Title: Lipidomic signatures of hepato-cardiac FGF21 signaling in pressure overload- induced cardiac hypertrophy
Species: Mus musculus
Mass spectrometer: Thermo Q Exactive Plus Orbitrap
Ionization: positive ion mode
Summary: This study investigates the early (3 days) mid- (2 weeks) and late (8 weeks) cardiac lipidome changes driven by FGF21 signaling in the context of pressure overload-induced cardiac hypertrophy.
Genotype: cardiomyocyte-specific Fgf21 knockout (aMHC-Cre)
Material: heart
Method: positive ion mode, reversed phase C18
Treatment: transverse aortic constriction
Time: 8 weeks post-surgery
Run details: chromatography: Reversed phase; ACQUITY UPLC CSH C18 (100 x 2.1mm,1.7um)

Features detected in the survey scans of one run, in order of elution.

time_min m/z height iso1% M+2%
19.04 265.2024 1.5e7 15 -
19.04 235.1920 1.4e7 13 -
19.04 251.1867 1.4e7 13 -
19.04 195.1859 1.2e7 12 -
19.04 211.1918 1.2e7 10 -
19.04 229.1702 1.2e7 - -
19.04 192.1498 1.1e7 12 -
19.04 186.1240 1.1e7 - -
19.04 262.1916 9.4e6 16 -
19.04 212.1759 9.0e6 - -
19.04 237.2074 8.5e6 - -
19.04 279.2180 8.3e6 16 -
19.04 262.2279 7.6e6 - -
19.04 196.1448 7.1e6 - -
19.04 253.2024 6.7e6 12 -
19.04 278.2228 6.4e6 - -
19.04 214.1552 6.3e6 - -
19.04 198.1603 5.8e6 - -
19.04 184.1447 5.2e6 - -
19.04 200.1397 5.2e6 - -
19.04 239.1867 5.2e6 - -
19.04 280.2132 4.9e6 - -
19.04 236.1869 4.8e6 - -
19.04 267.2180 4.8e6 - -
19.04 224.1396 4.4e6 - -
19.04 263.1756 4.1e6 - -
19.04 181.1702 4.0e6 - -
19.04 238.2026 2.9e6 - -
19.04 294.2290 2.9e6 - -
19.04 225.1711 2.9e6 - -
19.04 255.1816 2.7e6 - -
19.04 241.1661 2.6e6 - -
19.04 252.1819 2.5e6 - -
19.04 193.1451 2.0e6 - -
19.04 295.2129 1.7e6 - -
19.04 268.2132 1.7e6 - -
19.04 224.1870 1.6e6 - -
19.04 297.2287 1.4e6 - -
19.04 171.1131 1.2e6 - -
19.06 264.2072 2.0e7 17 11
19.06 248.1759 1.0e7 15 -
19.06 295.2605 5.3e6 - -
19.06 168.1134 4.1e6 - -
19.06 182.1292 4.1e6 - -
19.06 266.1976 3.1e6 - -
19.06 281.2448 2.2e6 - -
19.06 269.1972 1.8e6 - -
19.06 236.1398 1.4e6 - -
19.06 309.2761 1.3e6 - -
19.90 235.1918 2.2e6 - -
